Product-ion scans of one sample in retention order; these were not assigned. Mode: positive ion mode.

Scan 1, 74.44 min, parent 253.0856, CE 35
Product m/z:
128.9669, 151.0123, 152.0159, 183.1192, 197.1466, 208.1047, 210.0997, 225.0790, 226.1100, 235.2235, 236.1353, 238.0818, 239.0809, 253.0889
Rel. Int.:
2, 16, 2, 1, 1, 1, 1, 2, 1, 1, 2, 2, 1, 100

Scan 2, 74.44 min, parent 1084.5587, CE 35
Product m/z:
597.5671, 677.5804, 690.4733, 757.4574, 775.5780, 793.4818, 829.6510, 847.5927, 903.7544, 904.4674, 922.4817, 937.6348, 955.5564, 1009.7896
Rel. Int.:
4, 6, 5, 9, 35, 18, 4, 3, 2, 5, 100, 8, 27, 3

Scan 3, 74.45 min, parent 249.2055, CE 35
Product m/z:
114.8699, 116.9810, 172.9190, 175.0722, 189.0668, 191.2414, 193.0750, 203.1255, 207.2225, 208.0823, 213.1976, 221.2488, 231.1491, 234.1478
Rel. Int.:
35, 15, 100, 10, 10, 13, 11, 11, 8, 5, 7, 16, 34, 30

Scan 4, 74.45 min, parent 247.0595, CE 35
Product m/z:
217.0446, 229.1839, 231.9756
Rel. Int.:
3, 5, 100

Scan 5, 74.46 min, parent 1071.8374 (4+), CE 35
Product m/z:
417.0157, 436.2233, 719.4362, 746.9001, 824.5032, 843.4811, 892.5297, 897.6830, 1010.5485, 1035.3407, 1038.2314, 1053.3567, 1080.9277
Rel. Int.:
9, 15, 6, 10, 14, 26, 32, 21, 6, 5, 21, 100, 7

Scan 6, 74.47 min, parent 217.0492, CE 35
Product m/z:
161.0477, 173.0619, 188.9378, 202.0558
Rel. Int.:
2, 16, 8, 100

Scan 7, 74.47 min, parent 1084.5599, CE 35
Product m/z:
597.3981, 663.2898, 690.7562, 757.5891, 775.4794, 793.4007, 835.5914, 847.6063, 904.5339, 922.4745, 937.6420, 955.5635, 964.4729, 1065.9314
Rel. Int.:
6, 3, 2, 12, 51, 32, 3, 7, 7, 100, 9, 22, 3, 3

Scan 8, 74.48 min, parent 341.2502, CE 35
Product m/z:
121.0936, 135.1244, 147.0407, 161.0757, 247.2756, 299.1999, 305.2758, 323.2417
Rel. Int.:
3, 4, 2, 2, 5, 2, 3, 100

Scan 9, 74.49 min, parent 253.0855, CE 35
Product m/z:
128.9774, 130.0308, 150.9683, 152.0832, 197.0195, 208.1167, 210.0192, 211.2421, 225.0510, 226.1701, 235.0625, 236.1475, 238.0539, 239.0810
Rel. Int.:
11, 4, 100, 14, 7, 5, 4, 3, 14, 3, 6, 8, 21, 5

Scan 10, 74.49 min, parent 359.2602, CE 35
Product m/z:
149.0306, 251.3135, 263.7468, 283.3309, 298.9122, 300.0583, 313.2009, 318.1947, 323.2375, 330.8721, 338.0695, 341.3160, 342.1824, 349.9757
Rel. Int.:
3, 6, 3, 3, 4, 3, 6, 3, 12, 7, 3, 100, 3, 4

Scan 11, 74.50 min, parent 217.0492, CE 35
Product m/z:
160.9679, 173.0042, 189.0589, 202.0177
Rel. Int.:
2, 13, 8, 100

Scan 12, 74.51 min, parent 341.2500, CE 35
Product m/z:
121.0870, 135.0945, 175.0556, 217.1667, 247.2924, 305.2542, 323.2595
Rel. Int.:
3, 4, 2, 2, 5, 3, 100

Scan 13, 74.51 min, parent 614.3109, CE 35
Product m/z:
393.0234, 420.3959, 449.2758, 467.3983, 513.4770, 514.3036, 521.5302, 553.4559, 556.5967, 577.5977, 582.2891, 595.7041, 596.5637, 597.1942
Rel. Int.:
26, 29, 26, 34, 26, 29, 23, 46, 36, 32, 87, 100, 63, 23

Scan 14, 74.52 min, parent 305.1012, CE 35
Product m/z:
203.0135, 287.2495
Rel. Int.:
100, 3

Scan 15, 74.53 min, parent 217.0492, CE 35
Product m/z:
160.9862, 172.9495, 189.0448, 201.9748, 202.9796
Rel. Int.:
3, 15, 8, 100, 3

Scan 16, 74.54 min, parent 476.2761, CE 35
Product m/z:
261.2606, 335.3269, 415.1247, 458.2695, 459.4425
Rel. Int.:
3, 69, 7, 100, 2

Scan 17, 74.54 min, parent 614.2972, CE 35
Product m/z:
297.1500, 500.1009, 538.0499, 553.2405, 554.6578, 559.4766, 567.5143, 568.4245, 581.4048, 582.2659, 583.6279, 593.1265, 595.3162, 596.3660
Rel. Int.:
30, 39, 23, 25, 28, 31, 31, 24, 43, 38, 28, 28, 95, 100

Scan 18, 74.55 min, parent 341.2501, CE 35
Product m/z:
121.0793, 135.1428, 147.0786, 149.1180, 305.2377, 322.7646, 323.3824
Rel. Int.:
3, 5, 2, 3, 3, 6, 100

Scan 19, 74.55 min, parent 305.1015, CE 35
Product m/z:
202.9980, 287.1444
Rel. Int.:
100, 2

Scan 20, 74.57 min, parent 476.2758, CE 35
Product m/z:
243.2940, 335.3093, 415.3150, 458.2248
Rel. Int.:
2, 79, 9, 100

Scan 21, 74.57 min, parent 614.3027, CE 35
Product m/z:
423.4940, 430.4705, 461.0729, 480.2986, 539.4818, 552.6882, 553.3760, 555.4031, 577.5859, 581.2466, 583.0486, 595.2254, 596.2396, 597.2457
Rel. Int.:
22, 20, 22, 16, 24, 15, 19, 25, 15, 38, 51, 100, 52, 24

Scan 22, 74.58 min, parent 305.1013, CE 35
Product m/z:
202.9898, 287.1235
Rel. Int.:
100, 2

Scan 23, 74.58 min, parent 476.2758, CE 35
Product m/z:
243.1964, 261.2146, 262.2719, 318.3521, 335.2853, 336.2337, 415.1588, 416.2429, 431.4113, 434.0626, 458.3437, 459.2881, 460.6599, 468.2852
Rel. Int.:
4, 3, 3, 3, 60, 76, 8, 6, 3, 3, 96, 100, 3, 4

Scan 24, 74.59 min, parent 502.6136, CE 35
Product m/z:
316.3749, 320.2844, 321.0955, 348.2695, 412.2814, 419.1940, 439.2681, 453.8108, 456.2548, 467.5451, 475.2609, 484.3884, 485.3835, 493.4526
Rel. Int.:
12, 13, 14, 22, 15, 23, 16, 20, 12, 17, 31, 100, 52, 33

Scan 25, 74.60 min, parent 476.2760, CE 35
Product m/z:
261.2663, 304.3540, 335.3382, 415.2842, 458.2391
Rel. Int.:
5, 2, 68, 11, 100

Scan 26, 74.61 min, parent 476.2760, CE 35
Product m/z:
261.2414, 262.1958, 317.0765, 335.2756, 336.3785, 415.1807, 416.1965, 432.6863, 433.7162, 458.3197, 459.2793, 468.1229
Rel. Int.:
2, 3, 2, 81, 66, 10, 8, 2, 3, 100, 86, 2

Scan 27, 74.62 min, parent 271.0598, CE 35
Product m/z:
118.9446, 128.1467, 144.1091, 153.0551, 157.0188, 161.0512, 193.1087, 203.0773, 211.1239, 225.0268, 229.1745, 230.0022, 243.0895, 253.1975
Rel. Int.:
9, 28, 34, 40, 10, 8, 7, 12, 9, 19, 27, 13, 15, 100

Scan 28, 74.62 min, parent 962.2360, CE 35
Product m/z:
520.6525, 572.2022, 577.4287, 642.0765, 746.2742, 767.2639, 783.9511, 799.8489, 817.6294, 834.8824, 917.1344, 925.5316, 926.2496, 943.5283
Rel. Int.:
47, 90, 54, 46, 45, 57, 100, 63, 51, 75, 95, 63, 64, 95

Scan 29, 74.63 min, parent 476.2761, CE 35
Product m/z:
243.2071, 261.2920, 262.2108, 335.2914, 336.2939, 415.2455, 416.2095, 433.2297, 458.2311, 459.2426
Rel. Int.:
2, 6, 4, 63, 66, 5, 9, 3, 75, 100

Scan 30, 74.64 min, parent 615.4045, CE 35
Product m/z:
221.1555, 299.1847, 308.2693, 363.4425, 387.2314, 389.4248, 411.2666, 429.4556, 505.5821, 509.5739, 523.5145, 557.3785, 579.2806, 597.5019
Rel. Int.:
16, 8, 6, 6, 10, 10, 8, 9, 11, 7, 100, 11, 15, 65

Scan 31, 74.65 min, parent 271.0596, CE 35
Product m/z:
97.0624, 128.0699, 129.0856, 143.9968, 152.9801, 161.1668, 203.0630, 211.1363, 214.1506, 215.0060, 225.1918, 229.0355, 242.9066, 253.1647
Rel. Int.:
6, 24, 8, 31, 45, 9, 9, 9, 7, 9, 16, 21, 15, 100

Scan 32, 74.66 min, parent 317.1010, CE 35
Product m/z:
231.0385, 231.9827, 233.0538
Rel. Int.:
9, 7, 100

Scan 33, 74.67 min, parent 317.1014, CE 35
Product m/z:
231.0665, 232.0330, 233.0141
Rel. Int.:
8, 8, 100

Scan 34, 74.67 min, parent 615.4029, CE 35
Product m/z:
211.1461, 221.1871, 287.2991, 389.4197, 399.3613, 429.4709, 505.3772, 523.4936, 557.5370, 569.2827, 579.5909, 596.4715, 597.5158, 598.4536
Rel. Int.:
8, 16, 9, 11, 7, 8, 14, 100, 8, 5, 11, 10, 75, 6

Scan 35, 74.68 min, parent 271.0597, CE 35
Product m/z:
119.0420, 128.0643, 143.1725, 144.0502, 153.0036, 157.1463, 203.1779, 215.1201, 225.1525, 227.1408, 230.1400, 242.2430, 243.0186, 253.0939
Rel. Int.:
10, 13, 9, 16, 34, 8, 7, 7, 12, 9, 7, 8, 20, 100

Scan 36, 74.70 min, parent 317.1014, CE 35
Product m/z:
231.0555, 232.0245, 233.0273
Rel. Int.:
9, 7, 100

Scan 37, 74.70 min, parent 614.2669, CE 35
Product m/z:
297.1904, 308.1952, 405.2302, 435.2690, 497.2269, 539.6763, 581.3801, 582.4805, 583.3301, 592.7225, 594.6778, 595.4394, 596.3563, 604.2958
Rel. Int.:
18, 20, 16, 17, 17, 26, 27, 35, 14, 22, 17, 100, 86, 26

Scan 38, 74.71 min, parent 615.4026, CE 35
Product m/z:
209.2601, 221.2373, 249.1947, 275.2599, 333.3157, 363.3618, 411.2273, 505.2542, 509.4138, 523.4359, 550.0432, 579.3641, 596.5225, 597.4927
Rel. Int.:
7, 19, 8, 6, 6, 8, 7, 7, 10, 100, 7, 17, 16, 79

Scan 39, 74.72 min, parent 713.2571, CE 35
Product m/z:
351.3936, 352.1471, 439.4802, 459.3959, 510.9398, 551.3568, 554.8594, 595.8325, 655.3733, 681.2234, 690.4954, 691.2850, 694.5136, 695.3734
Rel. Int.:
22, 38, 33, 23, 29, 38, 25, 28, 22, 48, 32, 27, 100, 84

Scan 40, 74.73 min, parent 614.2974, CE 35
Product m/z:
295.3304, 308.1583, 328.3434, 413.2996, 415.2288, 453.1197, 513.7958, 581.3837, 583.6271, 595.3959, 596.0102, 596.6422, 598.3688, 604.9579
Rel. Int.:
26, 48, 25, 43, 28, 36, 30, 44, 48, 100, 76, 33, 27, 33

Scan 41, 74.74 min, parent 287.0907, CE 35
Product m/z:
202.9892
Rel. Int.:
100

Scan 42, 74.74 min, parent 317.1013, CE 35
Product m/z:
231.0962, 232.1683, 233.0703, 234.0541
Rel. Int.:
9, 19, 100, 74

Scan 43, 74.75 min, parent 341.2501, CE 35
Product m/z:
307.3382, 325.3045
Rel. Int.:
3, 100

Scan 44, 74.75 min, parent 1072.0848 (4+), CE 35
Product m/z:
734.7703, 746.8047, 818.6034, 964.8707, 1001.9832, 1007.2529, 1041.5651, 1092.3811, 1234.8164, 1235.7998, 1259.3069, 1260.0050, 1292.7974, 1838.2336
Rel. Int.:
38, 40, 57, 36, 44, 30, 39, 39, 50, 63, 62, 39, 100, 30

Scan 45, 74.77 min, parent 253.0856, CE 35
Product m/z:
103.1179, 123.0589, 128.9494, 151.0140, 151.9833, 167.1230, 179.2211, 185.1967, 191.1862, 197.1740, 217.1915, 225.2112, 235.1567, 238.1114
Rel. Int.:
4, 4, 10, 100, 9, 4, 5, 3, 4, 7, 6, 17, 19, 25

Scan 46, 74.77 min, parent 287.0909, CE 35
Product m/z:
202.9909
Rel. Int.:
100

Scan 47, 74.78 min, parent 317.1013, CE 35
Product m/z:
231.0670, 232.1498, 233.0641, 234.0750
Rel. Int.:
8, 16, 100, 72

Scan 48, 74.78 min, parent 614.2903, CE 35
Product m/z:
417.7531, 460.4475, 463.0197, 477.7213, 554.6235, 567.5178, 568.2964, 569.3893, 573.0927, 582.5833, 591.3962, 595.0286, 595.8558, 596.6437
Rel. Int.:
20, 20, 34, 19, 18, 29, 18, 53, 22, 18, 19, 34, 100, 31

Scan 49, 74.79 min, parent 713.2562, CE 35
Product m/z:
359.0985, 367.4555, 485.3730, 551.0225, 638.4567, 653.4092, 656.5634, 667.8212, 675.4674, 676.7792, 681.1893, 684.3655, 694.8740, 703.4180
Rel. Int.:
25, 16, 17, 44, 16, 34, 17, 16, 18, 22, 22, 18, 100, 16

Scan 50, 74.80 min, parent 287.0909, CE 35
Product m/z:
203.0043
Rel. Int.:
100

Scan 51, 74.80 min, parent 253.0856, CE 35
Product m/z:
102.9852, 128.9985, 151.0083, 151.9812, 183.0389, 185.1094, 189.1706, 193.1414, 195.1116, 197.2250, 225.1466, 235.1686, 238.0464, 239.2258
Rel. Int.:
3, 9, 100, 9, 4, 5, 3, 3, 4, 8, 13, 20, 19, 5

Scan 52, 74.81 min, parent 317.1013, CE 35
Product m/z:
231.0644, 232.1473, 233.0788, 234.0191
Rel. Int.:
9, 16, 100, 79

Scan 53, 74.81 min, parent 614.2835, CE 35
Product m/z:
413.3574, 455.2112, 456.0707, 470.7932, 498.0977, 523.9068, 542.2825, 554.3779, 557.7442, 569.3015, 572.9726, 582.7886, 595.4742, 596.4677
Rel. Int.:
17, 13, 18, 63, 13, 15, 32, 15, 15, 29, 23, 20, 100, 38

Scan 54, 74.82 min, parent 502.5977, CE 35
Product m/z:
287.2482, 344.2098, 350.3714, 391.3112, 401.1611, 412.0983, 419.1812, 421.8102, 456.4405, 471.5008, 475.1269, 484.3083, 485.4254, 493.1112
Rel. Int.:
19, 26, 32, 18, 39, 37, 29, 34, 30, 20, 23, 100, 50, 30

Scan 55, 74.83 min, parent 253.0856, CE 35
Product m/z:
129.0341, 151.0483, 152.0860, 167.1471, 169.1210, 184.9679, 195.1603, 197.1245, 211.8520, 217.0738, 225.2038, 234.0832, 235.1662, 238.1648
Rel. Int.:
12, 100, 6, 4, 6, 4, 3, 5, 4, 5, 8, 4, 12, 14

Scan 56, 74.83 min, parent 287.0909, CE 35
Product m/z:
203.0218, 203.9956
Rel. Int.:
100, 13

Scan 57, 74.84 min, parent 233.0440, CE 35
Product m/z:
173.0334, 189.1852, 205.0095, 212.1644, 218.0048
Rel. Int.:
100, 5, 18, 3, 98

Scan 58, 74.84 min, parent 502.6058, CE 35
Product m/z:
231.0751, 316.1911, 317.0440, 318.3918, 343.4037, 358.9904, 359.8767, 370.9684, 400.3091, 403.2307, 475.3130, 484.2306, 485.2863, 487.4176
Rel. Int.:
46, 51, 48, 40, 89, 75, 37, 37, 36, 32, 36, 85, 100, 43

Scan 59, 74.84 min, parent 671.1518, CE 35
Product m/z:
339.1582, 354.1870, 357.2228, 385.3237, 408.3167, 427.9125, 512.1663, 583.6686, 586.2504, 624.6149, 626.5775, 638.0140, 652.5143, 653.7055
Rel. Int.:
32, 20, 32, 60, 28, 26, 40, 21, 23, 36, 37, 33, 100, 32

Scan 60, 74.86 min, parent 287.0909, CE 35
Product m/z:
203.0118, 204.0119
Rel. Int.:
100, 16

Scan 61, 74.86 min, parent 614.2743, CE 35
Product m/z:
328.3340, 413.3705, 425.2641, 437.1708, 455.4539, 456.3857, 470.2940, 471.4486, 480.1790, 569.4472, 573.0249, 581.5137, 595.3414, 596.3994
Rel. Int.:
13, 14, 10, 15, 46, 35, 15, 100, 23, 16, 27, 12, 38, 39

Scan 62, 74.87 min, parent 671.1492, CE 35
Product m/z:
335.3923, 355.2713, 470.3813, 569.2562, 570.5574, 610.1263, 625.1194, 627.6984, 638.6940, 639.4272, 647.3694, 652.6020, 653.4095, 654.3381
Rel. Int.:
17, 20, 20, 18, 19, 16, 35, 23, 22, 18, 17, 100, 87, 17

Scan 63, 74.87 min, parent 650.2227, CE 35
Product m/z:
483.4460, 491.5833, 492.2554, 506.3154, 507.0209, 518.0784, 550.1057, 578.4705, 586.9185, 616.5007, 619.4802, 624.0532, 631.4295, 632.3923
Rel. Int.:
18, 27, 36, 18, 23, 18, 18, 21, 18, 29, 17, 21, 100, 87

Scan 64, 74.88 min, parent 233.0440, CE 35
Product m/z:
172.9823, 189.0692, 205.1222, 212.0118, 217.9561
Rel. Int.:
100, 5, 16, 5, 86

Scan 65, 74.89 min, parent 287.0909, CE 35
Product m/z:
203.0102, 204.0050
Rel. Int.:
100, 47

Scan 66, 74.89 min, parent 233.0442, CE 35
Product m/z:
173.0346, 188.9663, 205.0311, 212.0381, 217.1004, 218.0093
Rel. Int.:
100, 4, 17, 4, 3, 85

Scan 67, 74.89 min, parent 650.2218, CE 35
Product m/z:
263.3136, 316.9390, 365.3527, 488.5663, 491.0513, 491.9998, 506.6978, 507.5595, 511.6714, 549.1448, 604.3707, 619.5854, 631.5367, 632.4105
Rel. Int.:
14, 19, 17, 12, 28, 26, 39, 15, 11, 12, 11, 14, 100, 31

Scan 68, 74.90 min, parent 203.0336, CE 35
Product m/z:
103.1298, 131.0241, 146.9725, 159.0387, 174.9895, 184.9687
Rel. Int.:
2, 20, 29, 100, 39, 3

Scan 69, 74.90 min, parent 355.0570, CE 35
Product m/z:
266.8539, 313.2212, 313.9863, 319.2886, 325.1903, 326.3177, 327.2898, 331.7479, 336.3977, 337.2805, 342.3404, 343.0378, 343.8743, 346.1890
Rel. Int.:
5, 20, 32, 4, 3, 15, 6, 4, 37, 100, 6, 28, 6, 4

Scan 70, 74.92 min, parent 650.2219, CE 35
Product m/z:
317.3858, 333.3644, 385.3756, 403.2942, 491.5390, 492.3508, 506.2537, 507.3083, 519.4734, 605.3223, 613.4935, 614.5594, 631.3969, 632.4136
Rel. Int.:
25, 20, 12, 11, 39, 16, 27, 31, 10, 17, 18, 12, 100, 26

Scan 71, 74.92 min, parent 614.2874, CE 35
Product m/z:
287.0364, 317.1737, 429.4204, 455.5430, 456.1696, 456.8300, 471.4036, 474.1530, 480.0048, 480.9673, 492.0215, 572.9588, 595.3174, 596.6935
Rel. Int.:
8, 4, 6, 5, 19, 10, 100, 4, 18, 11, 7, 9, 7, 5

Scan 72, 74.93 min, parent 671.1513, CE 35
Product m/z:
316.9622, 333.0994, 355.2050, 385.0151, 503.8945, 504.9646, 527.3632, 532.5279, 577.2225, 612.0479, 627.9689, 631.6324, 652.4194, 653.3210
Rel. Int.:
40, 35, 28, 80, 26, 27, 28, 27, 25, 42, 34, 24, 55, 100

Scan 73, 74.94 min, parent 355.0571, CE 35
Product m/z:
295.2833, 311.2030, 313.1720, 314.0068, 319.1126, 322.9574, 327.3708, 331.4076, 336.4142, 337.3574, 340.2277, 342.7857, 344.7947, 345.9810
Rel. Int.:
5, 4, 12, 41, 4, 4, 7, 6, 40, 100, 4, 36, 4, 4

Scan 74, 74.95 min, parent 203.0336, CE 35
Product m/z:
103.1021, 130.9787, 147.0323, 159.0377, 175.0180
Rel. Int.:
2, 21, 36, 100, 32

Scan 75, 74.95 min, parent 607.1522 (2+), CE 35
Product m/z:
463.3351, 464.2054, 464.8127, 473.0284, 474.4457, 484.1749
Rel. Int.:
2, 100, 5, 3, 2, 3

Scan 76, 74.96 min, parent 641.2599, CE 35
Product m/z:
444.2773, 456.3573, 458.3212, 474.1922, 476.2582, 488.2496, 497.4449, 506.4128, 591.3229, 595.5342, 608.7954, 609.4040, 613.3143, 623.3910
Rel. Int.:
11, 39, 22, 3, 100, 33, 5, 7, 12, 7, 5, 48, 15, 93

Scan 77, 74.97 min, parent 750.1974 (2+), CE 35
Product m/z:
433.3289, 523.4614, 571.3178, 607.0745, 615.4361, 652.7421, 689.4745, 696.0963, 703.7672, 705.0198, 713.4815, 727.1666, 731.4451, 732.2823
Rel. Int.:
17, 9, 9, 100, 21, 17, 19, 11, 23, 10, 11, 9, 48, 16

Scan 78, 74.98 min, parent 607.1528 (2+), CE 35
Product m/z:
464.2415, 473.0714, 484.0278
Rel. Int.:
100, 5, 3

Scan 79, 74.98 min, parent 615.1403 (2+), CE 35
Product m/z:
287.1906, 456.3557, 457.1739, 471.4405, 472.1727, 472.8536, 480.1534, 481.0888, 481.9786, 492.1466, 523.5089, 558.1337, 597.4493
Rel. Int.:
3, 7, 9, 34, 100, 5, 6, 9, 4, 5, 2, 3, 3

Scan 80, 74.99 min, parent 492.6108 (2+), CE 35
Product m/z:
287.3615, 317.2836, 334.1201, 348.6307, 349.2809, 350.2202, 401.3005, 411.2647, 460.5994, 471.9725, 474.2808, 475.2856, 480.4558, 483.3846
Rel. Int.:
10, 8, 12, 12, 47, 28, 6, 6, 7, 100, 23, 11, 15, 9

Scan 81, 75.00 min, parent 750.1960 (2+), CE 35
Product m/z:
425.4838, 428.7421, 434.0310, 594.5054, 607.3774, 651.8245, 691.5458, 703.6436, 705.2745, 714.6711, 718.2680, 727.7878, 731.5085, 732.4025
Rel. Int.:
17, 17, 21, 15, 43, 15, 21, 17, 17, 17, 16, 22, 100, 51

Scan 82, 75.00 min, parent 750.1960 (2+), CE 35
Product m/z:
439.8499, 443.4579, 530.2269, 550.2774, 582.4446, 592.3028, 603.3059, 607.0945, 714.3651, 732.1903, 837.0604
Rel. Int.:
3, 2, 2, 2, 2, 4, 2, 100, 3, 8, 2

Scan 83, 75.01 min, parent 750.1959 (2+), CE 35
Product m/z:
436.2585, 493.3283, 494.3569, 507.5620, 602.3938, 616.4257, 627.3706, 652.4573, 703.5419, 704.7813, 705.7077, 717.4271, 731.4824, 732.5565
Rel. Int.:
25, 26, 20, 23, 21, 32, 20, 20, 27, 30, 22, 23, 100, 46

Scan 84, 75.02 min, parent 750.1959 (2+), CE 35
Product m/z:
287.0304, 464.2369, 494.0366, 566.8464, 592.0167, 605.6819, 607.1270, 614.8730, 666.2636, 704.5145, 705.9726, 732.4048, 733.5911, 737.3156
Rel. Int.:
4, 3, 3, 3, 6, 3, 100, 4, 3, 4, 3, 12, 5, 4

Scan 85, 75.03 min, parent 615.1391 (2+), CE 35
Product m/z:
287.1469, 429.8505, 456.4265, 457.1813, 472.0381, 472.7571, 480.8320, 481.8723, 491.6787, 492.3449
Rel. Int.:
2, 2, 4, 10, 100, 4, 8, 3, 2, 5

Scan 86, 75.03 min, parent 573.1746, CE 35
Product m/z:
202.0869, 203.1420, 269.1956, 287.1200, 371.1988, 489.2905, 555.2822
Rel. Int.:
2, 25, 3, 100, 8, 7, 9

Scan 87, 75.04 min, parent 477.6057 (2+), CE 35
Product m/z:
275.1462, 287.1589, 291.0074, 333.9911, 335.0388, 336.2679, 426.3529, 457.2840, 459.2859, 460.2797, 463.2477, 468.0489, 469.2904, 668.8848
Rel. Int.:
4, 11, 3, 16, 28, 13, 3, 100, 54, 8, 3, 7, 6, 4

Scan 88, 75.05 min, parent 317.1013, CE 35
Product m/z:
231.0534, 232.1939, 233.0571
Rel. Int.:
10, 12, 100

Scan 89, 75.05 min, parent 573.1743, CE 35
Product m/z:
203.0170, 269.1447, 287.1167, 371.2637, 489.1985, 555.1804
Rel. Int.:
27, 4, 100, 9, 7, 13

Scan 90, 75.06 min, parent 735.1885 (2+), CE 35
Product m/z:
418.1629, 419.1213, 425.1716, 453.2428, 523.3113, 534.3986, 548.7411, 551.8535, 592.0095, 600.5822, 634.6664, 690.5497, 716.4859, 717.4733
Rel. Int.:
42, 45, 64, 55, 78, 27, 28, 40, 49, 31, 33, 39, 100, 85

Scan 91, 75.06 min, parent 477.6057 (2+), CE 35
Product m/z:
286.2741, 287.1873, 333.2242, 334.3285, 335.2832, 336.3369, 456.6933, 457.3341, 459.2201, 465.2006, 465.9698, 468.5669, 669.0083
Rel. Int.:
3, 7, 2, 15, 6, 12, 100, 12, 37, 5, 7, 2, 5

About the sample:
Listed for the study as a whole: Petroselinum crispum, blank sample
Instrument: LTQ-FT (Thermo Fisher Scientific)
This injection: organism: Petroselinum crispum; cultivar: Paramount; treatment: cultivation shelf grown; tissue: shoot
Dataset: LC-MS analysis of parsley
Repository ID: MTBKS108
